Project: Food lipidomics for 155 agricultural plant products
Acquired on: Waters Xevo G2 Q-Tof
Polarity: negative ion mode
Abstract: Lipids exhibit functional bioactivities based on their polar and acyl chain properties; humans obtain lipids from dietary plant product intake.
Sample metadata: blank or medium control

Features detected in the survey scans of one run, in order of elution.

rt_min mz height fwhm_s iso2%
3.00 693.429 3.4e2 1 -
3.00 257.819 1.2e2 2 -
3.01 106.040 1.8e2 2 -
3.01 189.857 3.7e2 2 -
3.01 221.845 3.0e2 1 -
3.03 696.479 1.4e2 1 -
3.03 141.868 2.8e2 3 -
3.03 186.855 2.1e2 2 -
3.03 697.471 1.6e2 2 -
3.04 195.804 2.8e2 1 -
3.04 142.880 1.8e2 2 -
3.05 143.866 2.7e2 1 -
3.05 144.883 2.7e2 2 -
3.06 137.010 1.7e2 2 -
3.06 182.836 1.6e2 2 -
3.06 322.715 2.8e2 2 -
3.06 195.815 3.4e2 3 -
3.07 219.847 3.7e2 2 -
3.07 669.450 3.0e2 2 -
3.07 134.863 2.6e2 1 -
3.07 696.463 3.1e2 4 -
3.07 673.484 2.9e2 1 -
3.07 693.447 2.8e2 6 -
3.07 180.922 1.6e2 2 -
3.08 195.810 1.8e2 2 -
3.08 106.042 1.3e2 2 -
3.08 257.818 9.0e1 2 -
3.09 221.843 3.1e2 2 -
3.09 324.704 1.9e2 3 -
3.10 255.821 2.5e2 4 -
3.11 320.716 2.0e2 1 -
3.11 164.839 1.8e2 2 -
3.11 694.457 1.4e2 3 -
3.11 168.890 2.7e2 3 -
3.11 144.877 2.2e2 1 -
3.11 112.041 1.4e2 2 -
3.12 216.913 1.7e2 4 -
3.12 180.926 3.1e2 3 -
3.13 124.053 3.7e2 2 -
3.13 134.863 2.0e2 2 -
3.14 143.866 3.2e2 3 -
3.14 669.440 2.1e2 4 -
3.14 318.722 1.4e2 3 -
3.14 199.805 2.4e2 4 -
3.14 146.942 1.4e2 1 -
3.15 119.026 1.8e2 2 -
3.15 201.801 1.4e2 2 -
3.15 182.839 9.4e1 2 -
3.16 189.858 3.4e2 3 -
3.16 134.868 3.2e2 1 -
3.16 123.058 2.8e2 1 -
3.16 132.867 2.7e2 3 -
3.16 142.882 1.3e2 2 -
3.17 672.472 2.7e2 5 -
3.17 696.470 2.3e2 2 -
3.17 297.873 1.1e2 1 -
3.17 164.838 3.2e2 3 -
3.17 180.923 1.9e2 4 -
3.18 322.716 3.8e2 2 -
3.18 695.454 3.2e2 2 -
3.18 182.924 1.5e2 3 -
3.18 261.890 1.4e2 2 -
3.18 124.051 1.3e2 2 -
3.19 669.454 2.1e2 1 -
3.19 320.715 3.0e2 3 -
3.19 694.438 2.0e2 2 -
3.20 137.009 2.4e2 3 -
3.21 210.942 9.5e1 4 -
3.22 144.881 3.1e2 2 -
3.22 136.862 1.1e2 1 -
3.23 322.710 3.1e2 1 -
3.23 693.453 2.9e2 1 -
3.23 182.843 9.7e1 1 -
3.23 143.867 2.2e2 3 -
3.23 144.885 1.5e2 2 -
3.24 186.854 1.3e2 5 -
3.24 174.957 1.2e2 3 -
3.24 255.821 2.6e2 3 -
3.24 257.811 1.2e2 2 -
3.25 134.039 1.7e2 2 -
3.25 672.461 3.0e2 2 -
3.26 148.052 1.4e2 2 -
3.26 124.050 1.3e2 1 -
3.26 169.883 1.3e2 2 -
3.26 187.864 3.7e2 2 -
3.26 322.712 2.4e2 2 -
3.26 182.925 1.2e2 2 -
3.27 189.856 3.3e2 3 -
3.27 167.877 1.3e2 2 -
3.27 189.860 3.8e2 6 -
3.27 141.869 2.6e2 5 -
3.28 320.711 3.0e2 3 -
3.28 125.037 1.7e2 2 -
3.28 136.054 1.0e2 3 -
3.28 136.048 1.7e2 3 -
3.29 120.059 1.4e2 2 -
3.29 673.476 1.8e2 2 -
3.29 169.875 1.4e2 2 -
3.30 195.811 3.9e2 2 -
3.30 182.834 1.7e2 1 -
3.31 672.467 2.2e2 3 -
3.31 132.868 1.7e2 2 -
3.31 769.428 1.7e2 2 -
3.31 186.859 1.9e2 4 -
3.31 134.038 1.1e2 2 -
3.32 216.910 2.5e2 2 -
3.33 144.881 2.4e2 2 -
3.33 106.042 1.8e2 2 -
3.33 283.264 2.9e2 2 -
3.33 669.456 2.8e2 2 -
3.33 322.716 2.4e2 2 -
3.34 195.813 3.8e2 3 -
3.34 164.833 1.3e2 3 -
3.35 670.440 1.9e2 1 -
3.35 146.881 1.3e2 1 -
3.35 255.821 2.5e2 2 -
3.35 696.472 1.6e2 3 -
3.36 283.267 2.9e2 1 -
3.36 216.910 2.7e2 1 -
3.36 694.444 2.1e2 2 -
3.36 180.923 1.7e2 4 -
3.37 214.880 1.6e2 2 -
3.38 144.884 2.9e2 2 -
3.38 134.868 1.5e2 2 -
3.39 143.866 2.3e2 2 -
3.39 320.716 3.8e2 4 -
3.39 693.434 2.1e2 2 -
3.40 123.055 1.7e2 1 -
3.40 259.820 1.0e2 2 -
3.40 142.882 2.4e2 1 -
3.40 261.890 1.6e2 3 -
3.40 167.879 9.4e1 3 -
3.40 148.047 8.9e1 3 -
3.41 189.859 4.0e2 2 -
3.41 669.444 3.9e2 2 -
3.41 672.466 3.4e2 2 -
3.41 214.880 1.2e2 1 -
3.42 322.715 2.9e2 4 -
3.43 263.895 1.6e2 2 -
3.43 141.870 3.1e2 2 -
3.44 695.468 3.4e2 6 -
3.44 132.870 3.2e2 1 -
3.44 318.710 1.7e2 2 -
3.44 124.053 9.0e1 1 -
3.45 693.448 3.5e2 5 -
3.45 199.803 3.0e2 3 -
3.45 263.889 1.6e2 2 -
3.45 123.058 2.5e2 4 -
3.45 430.618 1.9e2 1 -
3.46 164.839 2.7e2 3 -
3.46 270.836 2.1e2 2 -
3.46 134.862 1.8e2 1 -
3.47 261.888 1.3e2 3 -
3.49 320.714 3.6e2 4 -
3.49 187.864 3.5e2 3 -
3.49 189.860 2.7e2 5 -
3.49 697.474 2.1e2 2 -
3.49 106.041 1.2e2 2 -
3.49 696.477 1.7e2 1 -
3.50 322.714 4.0e2 2 -
3.50 164.833 2.2e2 3 -
3.50 696.460 3.0e2 1 -
3.50 297.866 1.6e2 2 -
3.51 142.881 3.3e2 1 -
3.51 137.033 9.7e1 2 -
3.52 150.066 1.7e2 2 -
3.52 132.870 1.4e2 1 -
3.52 194.925 1.8e2 3 -
3.53 255.823 2.5e2 1 -
3.53 180.921 1.4e2 2 -
3.53 694.444 1.2e2 3 -
3.53 299.866 1.1e2 3 -
3.54 143.865 2.7e2 2 -
3.54 123.055 2.1e2 3 -
3.54 324.712 1.1e2 3 -
3.54 186.855 2.2e2 2 -
3.55 106.040 1.0e2 2 -
3.55 216.910 2.8e2 1 -
3.56 141.865 2.7e2 1 -
3.57 123.059 2.2e2 3 -
3.57 223.833 1.9e2 3 -
3.57 255.823 3.1e2 2 -
3.57 670.449 1.6e2 2 -
3.58 146.962 1.8e2 2 -
3.58 124.055 1.4e2 1 -
3.58 107.021 8.9e1 2 -
3.59 189.858 3.0e2 4 -
3.59 143.871 2.2e2 1 -
3.59 791.417 1.5e2 3 -
3.59 121.029 1.5e2 3 -
3.60 141.870 2.8e2 4 -
3.60 669.450 2.7e2 2 -
3.60 221.849 2.2e2 2 -
3.60 257.811 1.4e2 1 -
3.61 318.719 1.8e2 2 -
3.61 219.840 3.3e2 3 -
3.62 669.435 2.6e2 3 -
3.62 182.834 2.4e2 2 -
3.62 257.819 1.9e2 3 -
3.63 144.882 2.8e2 3 -
3.63 164.837 1.9e2 3 -
3.63 214.878 1.3e2 4 -
3.64 134.030 9.3e1 1 -
3.64 691.433 2.0e2 2 -
3.65 322.714 3.8e2 6 -
3.66 187.861 3.7e2 3 -
3.66 148.050 1.1e2 1 -
3.66 669.445 2.3e2 2 -
3.66 143.863 1.5e2 4 -
3.67 199.807 3.0e2 4 -
3.67 263.888 1.7e2 2 -
3.67 259.819 1.5e2 1 -
3.68 189.854 1.8e2 1 -
3.68 187.857 3.0e2 3 -
3.68 696.459 2.5e2 3 -
3.69 144.880 2.5e2 2 -
3.69 673.473 1.7e2 1 -
3.69 322.711 3.1e2 1 -
3.70 106.041 2.4e2 2 -
3.70 324.715 1.5e2 1 -
3.71 255.824 2.2e2 1 -
3.71 697.480 2.0e2 4 -
3.71 182.840 1.5e2 1 -
3.71 263.893 1.4e2 1 -
3.71 216.909 1.1e2 1 -
3.73 226.903 1.0e2 3 -
3.73 144.877 9.8e1 1 -
3.73 199.800 3.4e2 2 -
3.73 696.473 1.9e2 2 -
3.75 164.836 1.7e2 2 -
3.75 168.986 1.1e2 2 -
3.75 199.807 3.8e2 2 -
3.75 143.866 2.7e2 2 -
3.75 132.868 1.1e2 4 -
3.75 137.007 1.1e2 1 -
3.76 669.439 3.0e2 4 -
3.76 142.881 2.7e2 5 -
3.76 144.881 2.5e2 3 -
3.76 141.866 2.8e2 4 -
3.76 136.053 2.4e2 2 -
3.77 187.861 3.8e2 6 -
3.77 216.912 2.1e2 2 -
3.77 189.856 2.8e2 2 -
3.78 809.487 1.8e2 2 -
3.78 672.464 2.3e2 1 -
3.78 106.044 1.2e2 3 -
3.79 693.438 3.3e2 1 -
3.79 141.870 3.0e2 2 -
3.79 134.864 2.3e2 3 -
3.79 199.802 3.3e2 1 -
3.79 136.047 2.0e2 3 -
3.81 124.051 1.1e2 1 -
3.81 693.449 4.0e2 1 -
3.81 697.489 1.9e2 6 -
3.81 320.715 3.4e2 4 -
3.81 216.909 2.8e2 4 -
3.81 125.038 1.4e2 2 -
3.82 106.040 1.6e2 2 -
3.83 144.880 3.2e2 2 -
3.84 199.806 3.3e2 3 -
3.84 696.455 2.6e2 3 -
3.84 141.867 2.5e2 2 -
3.84 112.999 1.2e2 2 -
3.84 672.467 2.7e2 3 -
3.84 186.857 2.6e2 2 -
3.84 288.755 1.2e2 2 -
3.85 180.916 1.8e2 2 -
3.85 182.922 1.0e2 2 -
3.85 143.866 1.4e2 3 -
3.86 697.469 2.1e2 2 -
3.86 144.886 2.0e2 3 -
3.86 139.007 9.1e1 5 -
3.87 669.441 3.1e2 2 -
3.88 672.477 2.1e2 1 -
3.88 769.425 1.6e2 4 -
3.88 691.428 1.5e2 2 -
3.88 162.841 2.9e2 3 -
3.88 146.878 1.2e2 2 -
3.89 793.423 3.0e2 2 -
3.89 696.471 2.0e2 8 -
3.90 180.925 3.5e2 1 -
3.90 255.823 2.4e2 2 -
3.90 154.923 2.1e2 1 -
3.91 697.484 2.2e2 2 -
3.91 164.832 2.2e2 2 -
3.91 261.891 1.6e2 2 -
3.92 121.026 8.7e1 3 -
3.93 134.863 2.7e2 2 -
3.93 257.819 2.4e2 2 -
3.93 672.461 2.8e2 2 -
3.94 320.713 2.8e2 2 -
3.95 216.907 2.8e2 4 -
3.95 148.049 1.9e2 1 -
3.95 136.050 1.7e2 2 -
3.95 150.064 1.2e2 2 -
3.95 324.717 1.9e2 1 -
3.95 194.927 1.8e2 1 -
3.96 141.866 2.8e2 1 -
3.98 693.438 4.0e2 3 -
3.98 672.472 3.4e2 1 -
3.98 132.868 1.6e2 2 -
3.98 255.819 1.6e2 1 -
3.99 199.806 1.2e2 1 -
4.00 672.462 3.8e2 3 -
4.00 695.453 3.3e2 1 -
4.00 694.449 2.9e2 1 -
4.00 187.859 2.7e2 2 -
4.00 137.009 2.0e2 1 -
4.01 144.882 3.2e2 6 -
4.01 141.867 1.8e2 2 -
4.01 142.883 1.7e2 2 -
4.01 106.041 1.6e2 1 -
4.02 696.475 2.3e2 4 -
4.02 107.023 2.1e2 1 -
4.03 322.718 3.0e2 4 -
4.03 216.912 2.0e2 2 -
4.04 187.864 3.4e2 4 -
4.04 124.048 2.4e2 3 -
4.05 699.483 9.8e1 1 -
4.05 320.712 2.7e2 6 -
4.05 137.008 1.4e2 2 -
4.05 685.476 1.4e2 2 -
4.05 696.466 2.9e2 3 -
4.05 160.836 2.8e2 2 -
4.05 164.836 2.2e2 3 -
4.06 318.715 1.0e2 3 -
4.06 144.877 2.4e2 2 -
4.07 136.049 1.4e2 1 -
4.07 132.869 8.9e1 3 -
4.07 180.921 1.2e2 2 -
4.07 186.855 2.8e2 2 -
4.08 123.055 2.6e2 1 -
4.08 130.042 1.1e2 2 -
4.09 299.867 2.4e2 2 -
4.09 124.052 1.8e2 1 -
4.10 143.863 2.2e2 5 -
4.10 691.436 1.5e2 3 -
4.10 132.055 9.2e1 1 -
4.10 320.719 3.3e2 1 -
4.10 696.465 2.6e2 2 -
4.11 141.871 2.0e2 2 -
4.12 672.458 1.6e2 2 -
4.12 297.872 1.6e2 1 -
4.13 199.803 3.5e2 2 -
4.13 697.476 2.0e2 1 -
4.13 134.869 1.0e2 2 -
4.14 144.886 2.4e2 2 -
4.14 123.056 1.2e2 2 -
4.14 324.710 1.4e2 5 -
4.15 167.878 2.0e2 2 -
4.15 430.628 1.8e2 2 -
4.15 223.841 8.5e1 2 -
4.16 137.009 1.6e2 4 -
4.17 216.907 1.9e2 3 -
4.17 144.875 1.7e2 2 -
4.17 318.719 1.7e2 2 -
4.18 187.862 3.4e2 3 -
4.18 694.459 1.6e2 3 -
4.18 143.866 1.5e2 3 -
4.18 146.965 1.2e2 2 -
4.19 106.042 3.3e2 3 -
4.19 769.427 2.4e2 3 -
4.19 141.869 2.3e2 3 -
4.19 261.887 1.7e2 3 -
4.19 672.468 3.4e2 4 -
4.19 255.825 2.0e2 3 -
4.19 216.916 1.2e2 2 -
4.19 674.481 1.0e2 2 -
4.20 137.018 9.1e1 2 -
4.20 162.840 4.0e2 3 -
4.21 127.049 1.4e2 2 -
4.21 144.881 3.4e2 1 -
4.21 670.455 2.0e2 1 -
4.21 124.053 8.8e1 1 -
4.22 142.881 2.2e2 3 -
4.22 324.716 1.7e2 2 -
4.22 221.842 3.4e2 4 -
4.22 791.417 1.4e2 6 -
4.22 150.067 1.1e2 4 -
4.22 691.427 9.2e1 2 -
4.23 322.716 2.3e2 1 -
4.23 187.857 2.0e2 3 -
4.23 136.050 1.0e2 4 -
4.23 121.038 1.4e2 4 -
4.24 137.008 1.9e2 2 -
4.25 164.840 1.8e2 2 -
4.26 164.832 3.0e2 2 -
4.26 694.450 2.0e2 3 -
4.26 770.429 9.3e1 2 -
4.26 120.059 1.1e2 3 -
4.27 693.455 3.3e2 4 -
4.28 261.896 1.4e2 3 -
4.28 259.818 1.3e2 2 -
4.28 189.858 3.2e2 2 -
4.28 199.805 3.5e2 3 -
4.28 670.459 1.6e2 2 -
4.28 223.838 1.1e2 2 -
4.28 127.046 9.2e1 1 -
4.29 324.705 1.7e2 3 -
4.29 164.839 1.4e2 2 -
